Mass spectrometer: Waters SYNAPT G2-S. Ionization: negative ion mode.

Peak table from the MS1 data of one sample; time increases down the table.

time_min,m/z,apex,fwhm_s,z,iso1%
10.35,668.472,2.4e2,102,-,-
10.35,159.902,1.9e2,81,-,-
10.35,161.020,1.9e2,64,-,-
10.35,398.218,1.8e2,90,-,-
10.35,481.276,1.7e2,55,-,-
10.35,285.131,1.7e2,70,-,-
10.35,383.342,1.7e2,20,-,-
10.35,641.385,1.6e2,55,-,-
10.40,792.430,3.0e2,212,-,-
10.40,463.290,2.7e2,245,-,-
10.40,240.030,2.2e2,64,-,-
10.40,199.103,2.0e2,64,-,-
10.40,943.567,1.6e2,35,-,-
10.40,503.294,1.6e2,55,-,-
10.40,738.425,1.6e2,87,-,-
10.45,290.138,3.1e2,125,-,-
10.45,585.328,2.2e2,156,-,-
10.45,146.994,2.2e2,119,-,-
10.45,964.568,1.5e2,21,-,-
10.45,281.103,1.3e2,26,-,-
10.45,627.372,1.2e2,15,-,-
10.50,397.145,2.2e2,108,-,-
10.50,249.117,1.9e2,58,-,-
10.50,181.059,1.9e2,49,-,-
10.50,237.080,1.8e2,35,-,-
10.50,510.284,1.8e2,38,-,-
10.50,433.170,1.6e2,50,-,-
10.50,368.222,1.5e2,29,-,-
10.50,185.088,1.4e2,38,-,-
10.50,169.058,1.2e2,32,-,-
10.56,481.402,3.2e2,113,-,-
10.56,259.035,3.0e2,73,-,-
10.56,208.991,2.4e2,101,-,-
10.56,533.355,2.3e2,180,-,-
10.56,286.143,2.1e2,191,-,-
10.56,102.968,2.0e2,93,-,-
10.56,485.197,1.8e2,20,-,-
10.56,227.168,1.7e2,26,-,-
10.56,79.969,1.6e2,29,-,-
10.56,255.160,1.5e2,17,-,-
